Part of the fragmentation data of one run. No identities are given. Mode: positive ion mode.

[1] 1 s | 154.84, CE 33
95.05=0.04 / 107.89=0.04 / 108.98=0.15 / 109.96=0.09 / 122.91=0.05 / 127.00=0.05 / 135.86=0.53 / 136.85=1.00 / 138.05=0.06 / 154.97=0.07

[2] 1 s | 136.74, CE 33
117.73=0.03 / 118.74=1.00 / 136.87=0.04

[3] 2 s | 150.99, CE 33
107.01=0.03 / 109.08=0.03 / 117.97=0.02 / 122.22=0.12 / 123.02=0.47 / 124.13=0.04 / 131.12=0.02 / 131.86=0.21 / 132.77=1.00 / 151.00=0.22

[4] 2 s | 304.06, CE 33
111.04=0.03 / 198.46=0.02 / 199.08=0.22 / 285.39=0.04 / 286.31=0.22 / 287.02=1.00

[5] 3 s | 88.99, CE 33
60.93=0.17 / 88.89=1.00

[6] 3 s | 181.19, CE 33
131.99=0.05 / 133.06=0.67 / 133.96=1.00 / 134.96=0.32 / 136.07=0.03 / 148.98=0.02 / 161.05=0.02 / 162.05=0.08 / 163.04=0.32 / 164.10=0.07

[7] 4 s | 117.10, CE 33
60.82=0.59 / 69.90=0.11 / 71.81=0.08 / 83.83=1.00 / 84.88=0.16 / 87.90=0.11 / 98.05=0.16 / 98.99=0.44 / 100.01=0.20 / 116.92=0.82

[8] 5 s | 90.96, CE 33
61.87=0.02 / 62.94=0.01 / 71.90=0.01 / 72.99=0.17 / 90.86=1.00

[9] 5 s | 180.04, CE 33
122.99=0.06 / 131.94=0.14 / 132.92=0.64 / 134.00=0.61 / 134.99=0.16 / 146.84=0.05 / 150.92=0.07 / 160.99=0.16 / 161.99=0.17 / 163.06=1.00

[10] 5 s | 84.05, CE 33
83.86=1.00

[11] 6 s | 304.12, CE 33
111.08=0.02 / 199.02=0.21 / 285.51=0.05 / 286.20=0.10 / 286.92=1.00

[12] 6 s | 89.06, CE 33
60.82=0.18 / 88.89=1.00

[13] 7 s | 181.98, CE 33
133.05=0.49 / 134.10=1.00 / 134.97=0.39 / 135.95=0.06 / 148.75=0.02 / 160.88=0.02 / 161.99=0.04 / 163.02=0.06 / 163.96=0.23 / 165.04=0.04

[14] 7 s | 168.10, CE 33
83.85=0.05 / 120.90=0.33 / 121.99=0.24 / 134.97=0.06 / 139.01=0.09 / 139.96=0.12 / 149.12=0.37 / 149.94=1.00 / 151.05=0.62 / 167.79=0.07

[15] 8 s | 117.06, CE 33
60.72=0.43 / 69.88=0.10 / 73.95=0.08 / 83.86=1.00 / 84.91=0.17 / 88.08=0.08 / 97.80=0.14 / 98.80=0.52 / 99.89=0.24 / 116.96=0.71

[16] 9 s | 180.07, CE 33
123.01=0.05 / 132.11=0.14 / 133.06=0.66 / 134.03=0.68 / 135.08=0.18 / 151.03=0.05 / 160.92=0.12 / 161.95=0.20 / 162.96=1.00 / 180.14=0.03

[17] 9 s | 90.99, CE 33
60.84=0.02 / 61.98=0.02 / 72.92=0.14 / 90.95=1.00

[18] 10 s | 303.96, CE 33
110.92=0.02 / 199.11=0.18 / 285.09=0.02 / 286.86=1.00

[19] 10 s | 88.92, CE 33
60.81=0.18 / 88.80=1.00

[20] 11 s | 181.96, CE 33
132.93=0.47 / 133.97=1.00 / 135.04=0.39 / 136.03=0.05 / 149.04=0.02 / 161.12=0.02 / 162.01=0.03 / 163.00=0.07 / 163.86=0.24 / 164.98=0.04

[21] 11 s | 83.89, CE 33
82.89=0.04 / 83.86=1.00

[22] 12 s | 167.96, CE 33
121.03=0.39 / 121.98=0.20 / 123.04=0.06 / 134.96=0.07 / 139.02=0.07 / 140.01=0.10 / 148.93=0.32 / 149.90=1.00 / 150.99=0.44 / 168.01=0.06

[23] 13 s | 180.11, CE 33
123.05=0.05 / 132.05=0.11 / 133.05=0.70 / 133.99=0.84 / 135.01=0.21 / 151.04=0.04 / 152.06=0.03 / 160.97=0.12 / 162.07=0.20 / 162.97=1.00

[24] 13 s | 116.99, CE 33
60.85=0.37 / 69.95=0.12 / 73.89=0.10 / 83.81=1.00 / 84.76=0.21 / 87.86=0.12 / 97.85=0.15 / 98.92=0.41 / 99.91=0.19 / 117.04=0.84

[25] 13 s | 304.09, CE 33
111.11=0.02 / 199.07=0.20 / 285.25=0.02 / 286.30=0.16 / 286.94=1.00

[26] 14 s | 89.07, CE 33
60.90=0.17 / 88.82=1.00

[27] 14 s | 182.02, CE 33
104.94=0.02 / 133.03=0.50 / 134.01=1.00 / 135.03=0.37 / 136.12=0.05 / 160.95=0.02 / 161.95=0.03 / 162.98=0.08 / 163.89=0.22 / 165.07=0.04

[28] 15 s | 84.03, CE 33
82.87=0.04 / 83.80=1.00

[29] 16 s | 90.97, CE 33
60.95=0.01 / 61.83=0.01 / 72.90=0.14 / 90.84=1.00

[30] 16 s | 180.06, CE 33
123.09=0.05 / 131.90=0.10 / 132.95=0.63 / 134.07=0.68 / 134.99=0.20 / 146.86=0.03 / 150.99=0.05 / 160.90=0.12 / 162.01=0.19 / 163.06=1.00

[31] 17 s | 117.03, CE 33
60.89=0.32 / 69.94=0.10 / 83.95=1.00 / 84.97=0.19 / 87.93=0.10 / 88.97=0.08 / 97.96=0.15 / 98.89=0.36 / 99.95=0.17 / 116.86=0.76

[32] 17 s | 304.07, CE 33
110.97=0.02 / 199.07=0.25 / 285.16=0.02 / 286.38=0.25 / 286.99=1.00

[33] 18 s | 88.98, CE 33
60.95=0.19 / 70.95=0.01 / 88.86=1.00

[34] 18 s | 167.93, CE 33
83.96=0.05 / 120.96=0.40 / 121.98=0.24 / 123.01=0.05 / 134.88=0.06 / 139.09=0.10 / 140.11=0.13 / 149.00=0.33 / 149.83=1.00 / 151.03=0.49

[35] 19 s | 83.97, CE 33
83.86=1.00

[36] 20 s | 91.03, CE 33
60.95=0.01 / 61.94=0.02 / 62.92=0.01 / 72.13=0.01 / 72.93=0.18 / 74.05=0.01 / 74.99=0.01 / 90.94=1.00

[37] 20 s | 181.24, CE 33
132.00=0.04 / 133.01=0.59 / 133.97=1.00 / 134.93=0.34 / 136.00=0.04 / 149.01=0.02 / 161.05=0.03 / 162.15=0.08 / 163.03=0.25 / 164.02=0.05

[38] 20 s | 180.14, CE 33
123.07=0.03 / 132.13=0.09 / 133.06=0.63 / 133.99=0.75 / 135.02=0.20 / 146.82=0.03 / 150.97=0.04 / 161.01=0.10 / 161.98=0.15 / 163.06=1.00

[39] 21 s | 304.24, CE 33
111.12=0.01 / 199.17=0.19 / 286.24=0.19 / 286.90=1.00

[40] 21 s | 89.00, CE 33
60.83=0.19 / 88.81=1.00

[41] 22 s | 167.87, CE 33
83.96=0.06 / 120.91=0.59 / 122.06=0.23 / 122.96=0.08 / 139.00=0.17 / 139.99=0.17 / 149.02=0.54 / 149.94=1.00 / 151.15=0.57 / 167.92=0.06

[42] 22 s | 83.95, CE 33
82.95=0.05 / 83.90=1.00

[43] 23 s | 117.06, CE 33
60.95=0.43 / 69.90=0.11 / 73.81=0.11 / 83.78=1.00 / 84.89=0.18 / 87.98=0.12 / 97.97=0.13 / 98.91=0.52 / 99.90=0.23 / 116.96=0.71

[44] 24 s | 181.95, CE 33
133.05=0.43 / 134.03=1.00 / 135.04=0.37 / 136.05=0.06 / 149.00=0.01 / 160.92=0.02 / 161.89=0.03 / 162.98=0.07 / 163.89=0.16 / 164.93=0.05

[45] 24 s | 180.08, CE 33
123.02=0.04 / 132.01=0.08 / 133.06=0.51 / 134.04=0.52 / 135.08=0.16 / 146.99=0.03 / 150.90=0.04 / 160.95=0.10 / 161.94=0.15 / 162.92=1.00

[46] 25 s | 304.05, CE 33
111.02=0.02 / 199.01=0.21 / 285.39=0.04 / 286.35=0.24 / 287.01=1.00

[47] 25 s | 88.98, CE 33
60.78=0.17 / 88.92=1.00

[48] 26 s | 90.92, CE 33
59.90=0.01 / 60.75=0.02 / 61.87=0.02 / 62.91=0.01 / 72.88=0.11 / 90.85=1.00

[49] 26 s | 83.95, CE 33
83.00=0.05 / 83.95=1.00

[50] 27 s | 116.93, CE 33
60.96=0.36 / 69.91=0.09 / 71.98=0.07 / 83.78=1.00 / 84.87=0.16 / 87.93=0.10 / 97.98=0.12 / 98.90=0.40 / 100.00=0.16 / 117.05=0.71

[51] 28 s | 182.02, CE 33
104.91=0.02 / 133.06=0.55 / 133.93=1.00 / 134.97=0.43 / 135.99=0.06 / 161.01=0.03 / 162.00=0.03 / 163.12=0.08 / 163.96=0.20 / 165.04=0.04

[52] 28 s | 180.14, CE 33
123.05=0.03 / 132.05=0.08 / 133.03=0.71 / 133.98=0.80 / 135.03=0.19 / 151.02=0.04 / 151.99=0.03 / 160.98=0.11 / 162.00=0.17 / 162.96=1.00

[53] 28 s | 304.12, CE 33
111.11=0.02 / 199.04=0.20 / 285.25=0.02 / 286.79=1.00

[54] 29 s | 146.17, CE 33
57.94=0.03 / 71.91=0.47 / 74.88=0.25 / 112.08=0.13 / 126.98=0.06 / 128.01=0.03 / 128.96=1.00 / 146.04=0.06

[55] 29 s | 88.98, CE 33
60.86=0.16 / 70.88=0.01 / 88.84=1.00

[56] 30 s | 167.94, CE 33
83.82=0.07 / 120.83=0.43 / 122.05=0.26 / 122.99=0.04 / 136.09=0.04 / 139.03=0.14 / 140.00=0.15 / 149.04=0.52 / 149.90=1.00 / 151.14=0.58

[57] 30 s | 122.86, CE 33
79.07=0.01 / 93.91=0.02 / 95.07=0.02 / 103.93=0.03 / 104.87=1.00 / 105.90=0.01 / 123.01=0.35

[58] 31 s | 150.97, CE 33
123.07=0.04 / 132.86=1.00 / 150.86=0.08

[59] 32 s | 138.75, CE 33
68.91=0.22 / 82.90=0.08 / 92.80=0.14 / 94.32=0.07 / 94.95=0.09 / 110.83=0.12 / 119.86=0.20 / 120.86=1.00 / 129.53=0.12 / 139.14=0.47

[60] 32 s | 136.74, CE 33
81.06=0.07 / 89.75=0.05 / 90.91=0.03 / 92.95=0.52 / 94.81=0.13 / 107.93=0.09 / 109.05=0.22 / 117.80=0.72 / 118.96=0.45 / 136.94=1.00

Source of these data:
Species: Nicotiana tabacum
Method: LC-MS positive ion mode, Thermo LTQ
Material: leaf
Strain: White Burley
Dataset: M-CMV infected Nicotiana tabacum
